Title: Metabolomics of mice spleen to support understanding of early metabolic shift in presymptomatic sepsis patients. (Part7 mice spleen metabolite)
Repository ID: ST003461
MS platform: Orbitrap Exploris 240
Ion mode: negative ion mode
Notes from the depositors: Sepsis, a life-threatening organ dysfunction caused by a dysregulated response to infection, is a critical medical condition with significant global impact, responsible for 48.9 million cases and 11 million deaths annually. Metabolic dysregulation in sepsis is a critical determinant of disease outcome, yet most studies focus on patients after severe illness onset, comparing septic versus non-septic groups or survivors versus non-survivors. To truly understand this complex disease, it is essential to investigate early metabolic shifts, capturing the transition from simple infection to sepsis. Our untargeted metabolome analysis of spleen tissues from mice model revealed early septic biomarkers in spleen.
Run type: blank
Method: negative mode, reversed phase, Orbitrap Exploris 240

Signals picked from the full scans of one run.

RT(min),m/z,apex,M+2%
5.51,300.981,3.2e4,-
5.51,294.841,2.5e4,-
5.51,338.830,2.4e4,-
5.52,262.018,9.1e4,-
5.52,240.109,9.1e4,-
5.52,429.977,9.0e4,-
5.52,229.937,8.2e4,-
5.52,265.023,7.9e4,-
5.52,508.010,7.8e4,-
5.52,309.984,7.5e4,-
5.52,157.931,7.3e4,-
5.52,185.947,7.3e4,-
5.52,473.989,7.3e4,-
5.52,316.057,7.1e4,-
5.52,272.048,6.6e4,-
5.52,175.942,6.3e4,-
5.52,322.998,6.1e4,-
5.52,626.148,6.1e4,-
5.52,143.952,6.1e4,-
5.52,325.014,5.9e4,-
5.52,302.080,5.1e4,-
5.52,378.008,4.9e4,-
5.52,465.955,4.9e4,-
5.52,271.059,4.7e4,-
5.52,341.042,4.6e4,-
5.52,301.989,4.6e4,-
5.52,241.083,4.5e4,-
5.52,186.934,4.2e4,-
5.52,191.020,4.0e4,-
5.52,659.094,4.0e4,-
5.52,134.047,3.8e4,-
5.52,334.096,3.6e4,-
5.52,454.027,3.2e4,-
5.52,344.007,3.1e4,-
5.52,286.032,3.0e4,-
5.52,321.990,2.8e4,-
5.52,474.977,2.4e4,-
5.52,376.891,2.2e4,-
5.53,355.076,6.2e4,-
5.53,306.009,5.7e4,-
5.53,531.970,5.6e4,-
5.53,453.953,4.8e4,-
5.53,448.010,4.5e4,-
5.53,158.847,4.4e4,-
5.53,287.089,3.8e4,-
5.53,580.910,3.7e4,-
5.53,100.953,3.6e4,-
5.53,324.006,3.0e4,-
5.53,611.913,2.9e4,-
5.53,386.004,2.6e4,-
5.53,196.941,2.4e4,-
5.55,130.875,4.8e4,-
5.55,210.950,4.7e4,-
5.55,321.872,3.9e4,-
5.55,609.913,3.7e4,-
5.55,341.835,3.2e4,-
5.55,159.894,3.1e4,-
5.55,214.926,2.5e4,-
5.56,240.855,7.0e4,-
5.56,246.965,4.6e4,-
5.56,136.872,4.3e4,-
5.56,204.897,4.1e4,-
5.56,375.977,3.5e4,-
5.56,94.917,2.3e4,-
5.57,257.819,9.3e4,-
5.57,191.867,2.1e4,-
5.59,252.881,2.2e4,-
5.60,163.897,3.2e4,-
5.61,496.790,4.9e4,-
5.61,525.808,2.3e4,-
5.63,262.858,4.1e4,-
5.63,654.720,3.9e4,-
5.64,147.942,2.7e4,-
5.64,566.720,2.5e4,-
5.64,495.791,2.5e4,-
5.65,195.913,2.7e4,-
5.66,232.859,3.8e4,-
5.66,455.758,3.0e4,-
5.66,151.897,2.5e4,-
5.66,332.796,2.4e4,-
5.67,259.816,3.8e4,-
5.67,319.970,2.4e4,-
5.68,278.829,2.4e4,-
5.71,334.838,2.1e4,-
5.73,673.706,3.0e4,-
5.73,234.856,2.4e4,-
5.74,244.884,2.7e4,-
5.75,322.879,2.1e4,-
5.77,624.707,2.4e4,-
5.78,283.856,9.4e4,-
5.78,189.870,9.2e4,-
5.78,199.805,6.7e4,-
5.78,143.884,5.4e4,-
5.78,134.895,5.3e4,-
5.78,265.890,4.9e4,-
5.78,295.882,4.3e4,-
5.78,121.904,4.3e4,-
5.78,98.939,4.2e4,-
5.78,99.926,3.8e4,-
5.78,209.923,3.0e4,-
